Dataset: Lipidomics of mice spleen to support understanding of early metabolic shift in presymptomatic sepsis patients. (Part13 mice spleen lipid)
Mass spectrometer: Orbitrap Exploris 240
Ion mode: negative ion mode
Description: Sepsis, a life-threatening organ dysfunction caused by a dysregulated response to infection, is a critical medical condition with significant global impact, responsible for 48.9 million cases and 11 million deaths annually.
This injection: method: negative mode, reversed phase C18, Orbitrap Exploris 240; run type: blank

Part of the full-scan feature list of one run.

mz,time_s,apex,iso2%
229.881,720,2.3e4,-
596.009,721,3.3e4,-
755.761,721,2.7e4,-
644.787,721,3.6e4,-
748.743,723,2.8e4,-
436.877,723,2.7e4,-
373.904,723,2.7e4,-
878.216,724,3.1e4,-
243.947,724,2.9e4,-
326.904,724,2.4e4,-
634.761,725,3.5e4,-
684.826,725,2.4e4,-
588.820,725,2.4e4,-
315.075,726,2.5e4,-
359.871,727,3.0e4,-
319.889,727,2.5e4,-
309.174,727,2.3e4,-
254.916,728,2.6e4,-
247.840,728,2.5e4,-
696.794,729,3.2e4,-
517.112,729,3.1e4,-
223.848,729,2.3e4,-
419.074,729,2.3e4,-
595.121,730,2.5e4,-
712.838,730,2.4e4,-
411.881,730,2.3e4,-
515.115,732,3.3e4,-
508.815,732,2.6e4,-
233.930,732,2.2e4,-
634.761,733,3.0e4,-
722.795,733,3.2e4,-
256.822,733,2.3e4,-
621.788,734,2.7e4,-
251.787,735,2.5e4,-
234.761,735,4.7e4,-
530.867,735,2.6e4,-
241.882,735,2.4e4,-
585.821,735,2.4e4,-
460.875,735,2.3e4,-
289.938,736,4.4e4,-
441.892,736,2.8e4,-
308.935,736,2.5e4,-
458.129,736,2.3e4,-
774.808,737,4.4e4,-
262.893,737,2.9e4,-
690.777,737,2.3e4,-
450.845,737,2.5e4,-
211.949,737,2.4e4,-
877.215,738,2.3e4,-
622.856,739,3.6e4,-
712.774,739,3.3e4,-
203.978,739,3.0e4,-
686.773,739,2.7e4,-
234.912,739,2.7e4,-
462.116,739,2.6e4,-
582.816,739,2.3e4,-
566.774,739,2.3e4,-
573.789,739,2.3e4,-
634.760,739,2.4e4,-
744.139,740,3.6e4,-
587.836,740,3.1e4,-
731.176,741,3.4e4,-
564.830,741,2.9e4,-
488.828,741,4.0e4,-
660.824,741,3.5e4,-
302.899,741,2.4e4,-
250.981,741,2.4e4,-
671.796,741,2.4e4,-
223.848,741,2.3e4,-
551.799,742,3.5e4,-
411.881,742,2.3e4,-
225.025,743,2.8e4,-
500.141,743,2.3e4,-
248.849,743,2.3e4,-
210.884,743,2.3e4,-
412.809,744,2.4e4,-
246.892,744,2.7e4,-
617.226,745,2.9e4,-
223.849,745,2.5e4,-
238.932,746,2.7e4,-
247.840,746,2.5e4,-
528.863,746,2.5e4,-
680.755,746,2.3e4,-
836.777,746,2.3e4,-
208.977,747,2.9e4,-
589.833,747,2.7e4,-
577.085,747,2.6e4,-
458.861,747,2.5e4,-
878.215,747,2.4e4,-
712.838,747,2.6e4,-
504.864,747,2.4e4,-
204.980,747,2.3e4,-
491.830,747,2.3e4,-
877.214,747,2.2e4,-
223.899,748,2.9e4,-
238.871,748,2.9e4,-
804.197,748,2.7e4,-
201.822,748,2.3e4,-
281.950,748,2.5e4,-
634.761,748,2.4e4,-
585.981,749,3.4e4,-
323.997,749,2.5e4,-
576.175,749,2.3e4,-
696.792,750,3.0e4,-
447.972,750,2.5e4,-
589.834,751,2.6e4,-
227.494,751,2.5e4,-
212.911,752,5.3e4,-
241.758,752,2.3e4,-
774.808,753,3.2e4,-
693.791,753,2.8e4,-
503.066,754,2.9e4,-
254.924,754,2.3e4,-
565.281,754,2.3e4,-
293.884,754,2.3e4,-
302.899,755,2.3e4,-
462.117,756,2.5e4,-
603.810,756,3.0e4,-
359.871,756,2.8e4,-
748.744,756,2.5e4,-
309.895,757,2.7e4,-
626.252,758,2.9e4,-
563.832,758,2.3e4,-
267.848,758,3.2e4,-
462.879,758,2.5e4,-
244.849,760,3.1e4,-
280.905,760,2.9e4,-
432.857,760,2.7e4,-
836.779,760,2.4e4,-
572.790,760,2.4e4,-
745.138,761,2.5e4,-
429.877,762,3.7e4,-
262.857,762,2.9e4,-
587.978,762,2.6e4,-
448.100,762,2.3e4,-
458.129,762,2.3e4,-
390.872,763,2.5e4,-
780.761,763,2.3e4,-
518.832,764,3.0e4,-
626.253,764,2.9e4,-
569.846,764,2.6e4,-
722.795,764,2.8e4,-
576.802,765,3.4e4,-
222.985,765,2.8e4,-
212.929,765,2.5e4,-
634.761,765,2.4e4,-
441.892,765,2.4e4,-
712.775,766,2.6e4,-
315.075,766,2.3e4,-
216.937,766,2.7e4,-
460.875,767,2.7e4,-
421.841,768,4.9e4,-
585.981,768,2.8e4,-
280.905,768,2.6e4,-
305.216,768,2.4e4,-
491.830,768,2.3e4,-
308.936,769,3.2e4,-
225.025,770,2.3e4,-
609.827,770,2.3e4,-
521.991,770,3.4e4,-
686.772,770,3.1e4,-
254.924,770,2.9e4,-
755.761,770,2.9e4,-
319.889,770,2.6e4,-
227.932,770,2.5e4,-
411.881,770,2.4e4,-
458.861,770,2.3e4,-
774.808,772,3.3e4,-
458.129,772,2.5e4,-
355.855,772,2.4e4,-
247.840,772,2.8e4,-
432.857,772,2.4e4,-
213.870,772,2.3e4,-
560.885,772,2.3e4,-
680.757,773,2.7e4,-
706.759,773,2.3e4,-
318.852,774,2.6e4,-
272.959,774,2.6e4,-
303.913,774,2.4e4,-
223.899,774,2.6e4,-
700.804,775,5.1e4,-
595.121,775,3.1e4,-
254.917,775,2.5e4,-
603.810,775,2.4e4,-
262.857,775,2.3e4,-
877.215,776,2.4e4,-
505.802,776,2.3e4,-
329.085,777,2.4e4,-
728.812,777,2.3e4,-
525.866,778,3.3e4,-
596.010,778,2.7e4,-
514.833,778,2.5e4,-
666.060,778,2.3e4,-
227.932,778,2.3e4,-
361.889,779,2.6e4,-
544.183,779,2.5e4,-
500.844,779,2.3e4,-
381.859,780,2.8e4,-
878.216,780,2.5e4,-
336.931,780,2.4e4,-
680.755,780,2.3e4,-
258.819,780,2.2e4,-
655.159,780,3.4e4,-
266.968,780,2.5e4,-
281.854,783,2.5e4,-
243.956,783,2.3e4,-
666.060,784,3.1e4,-
731.176,784,3.1e4,-
241.883,784,2.3e4,-
281.950,784,2.3e4,-
305.900,784,3.9e4,-
379.935,785,3.2e4,-
595.122,785,3.0e4,-
355.855,785,2.3e4,-
221.850,786,2.3e4,-
277.821,786,2.9e4,-
262.857,786,2.5e4,-
309.174,787,3.6e4,-
309.895,787,3.6e4,-
208.936,787,3.3e4,-
284.899,787,2.8e4,-
250.847,787,2.6e4,-
497.106,787,2.3e4,-
212.929,788,3.7e4,-
315.075,788,3.0e4,-
447.106,788,2.7e4,-
256.822,788,2.6e4,-
299.919,788,4.0e4,-
546.182,788,3.1e4,-
353.200,788,2.5e4,-
248.849,789,3.0e4,-
525.144,789,2.6e4,-
303.913,789,2.3e4,-
566.146,790,4.6e4,-
299.905,790,3.7e4,-
1256.144,792,5.5e4,-
466.161,792,3.6e4,-
534.156,792,3.0e4,-
293.179,792,5.1e4,-
354.913,792,4.0e4,-
259.897,792,3.9e4,-
326.904,792,3.8e4,-
323.997,792,3.4e4,-
227.494,793,5.0e4,-
627.255,793,4.3e4,-
562.149,793,4.2e4,-
274.960,793,3.9e4,-
361.889,793,3.7e4,-
423.842,793,3.1e4,-
595.122,793,3.1e4,-
384.161,793,2.8e4,-
448.100,793,5.2e4,-
458.129,793,4.4e4,-
744.140,793,4.2e4,-
507.876,793,3.9e4,-
224.028,793,3.9e4,-
429.859,793,3.4e4,-
407.187,793,3.1e4,-
437.848,793,2.4e4,-
506.132,794,5.2e4,-
564.148,794,4.8e4,-
204.940,794,2.9e4,-
515.115,795,5.1e4,-
427.858,795,5.3e4,-
486.881,795,3.5e4,-
305.215,795,2.7e4,-
610.190,797,5.1e4,-
299.919,797,4.9e4,-
378.275,797,3.8e4,-
524.849,797,3.6e4,-
302.899,797,3.6e4,-
242.852,797,3.2e4,-
289.938,797,2.9e4,-
462.116,797,2.7e4,-
449.312,797,5.1e4,-
563.833,797,3.8e4,-
316.887,798,5.0e4,-
628.251,798,4.7e4,-
535.289,798,3.9e4,-
566.146,799,5.0e4,-
248.849,799,3.6e4,-
305.900,799,3.5e4,-
417.077,799,4.5e4,-
241.056,799,3.9e4,-
650.867,799,3.6e4,-
208.936,799,3.4e4,-
401.925,799,3.2e4,-
402.885,799,2.7e4,-
566.835,800,5.0e4,-
592.837,800,4.4e4,-
1252.147,800,4.2e4,-
457.878,800,4.0e4,-
490.112,800,3.7e4,-
348.879,800,3.1e4,-
482.166,800,3.1e4,-
1265.177,801,4.4e4,-
227.931,801,4.4e4,-
454.134,801,4.2e4,-
655.159,801,4.0e4,-
204.940,801,3.5e4,-
1244.264,801,3.0e4,-
629.202,801,5.0e4,-
620.219,801,4.4e4,-
246.853,801,3.1e4,-
473.851,801,2.9e4,-
803.196,802,5.2e4,-
359.973,802,3.3e4,-
631.199,802,3.0e4,-
627.551,803,5.1e4,-
320.886,803,4.0e4,-
447.106,803,3.8e4,-
748.517,803,3.6e4,-
385.879,803,3.1e4,-
298.156,803,2.4e4,-
318.937,803,4.3e4,-
639.230,803,2.5e4,-
500.140,804,5.2e4,-
1025.160,804,5.1e4,-
525.143,804,4.1e4,-
554.869,804,4.0e4,-
384.160,804,3.9e4,-
575.178,804,3.6e4,-
557.816,804,3.5e4,-
660.825,805,3.5e4,-
419.074,805,3.4e4,-
640.838,805,3.1e4,-
228.961,805,3.1e4,-
594.123,805,4.7e4,-
546.183,805,4.0e4,-
804.196,805,3.3e4,-
1027.161,806,4.6e4,-
370.886,806,4.4e4,-
634.822,807,4.2e4,-
517.112,807,3.4e4,-
661.842,807,2.6e4,-
243.956,807,2.5e4,-
584.206,808,5.2e4,-
702.809,808,4.1e4,-
358.860,808,3.3e4,-
305.927,808,3.2e4,-
227.796,808,3.0e4,-
222.842,808,2.9e4,-
233.915,808,2.8e4,-
600.532,808,2.6e4,-
877.214,809,4.9e4,-
290.934,809,3.5e4,-
355.158,809,3.3e4,-
227.495,809,3.2e4,-
293.885,809,2.8e4,-
323.900,809,4.0e4,-
224.028,809,3.6e4,-
320.875,809,3.5e4,-
459.326,809,3.3e4,-
491.830,809,3.1e4,-
593.853,809,2.8e4,-
614.227,809,2.8e4,-
575.180,810,3.2e4,-
383.189,810,2.7e4,-
242.852,810,2.5e4,-
469.869,810,2.2e4,-
965.194,810,5.3e4,-
455.862,810,3.6e4,-
595.121,810,2.9e4,-
1080.190,810,2.7e4,-
462.879,811,4.7e4,-
967.195,811,4.5e4,-
284.925,811,2.7e4,-
695.546,812,3.7e4,-
1190.156,812,3.4e4,-
305.917,812,3.1e4,-
305.215,812,2.6e4,-
438.873,812,2.4e4,-
951.234,813,4.6e4,-
275.906,813,3.8e4,-
225.025,813,3.0e4,-
953.233,814,4.9e4,-
524.849,814,3.8e4,-
302.899,814,3.7e4,-
629.201,814,3.4e4,-
243.956,814,2.8e4,-
780.824,814,2.7e4,-
262.893,814,2.4e4,-
952.234,814,4.9e4,-
1181.129,814,3.5e4,-
1336.197,814,3.5e4,-
304.903,814,2.6e4,-
563.833,815,3.8e4,-
598.515,815,3.4e4,-
315.075,815,2.9e4,-
204.980,815,2.3e4,-
1118.145,816,4.8e4,-
1122.142,816,3.8e4,-
585.821,816,2.9e4,-
208.936,816,3.7e4,-
317.892,816,2.7e4,-
878.214,816,2.5e4,-
482.811,816,2.4e4,-
712.837,817,5.3e4,-
744.139,817,4.3e4,-
381.858,817,3.5e4,-
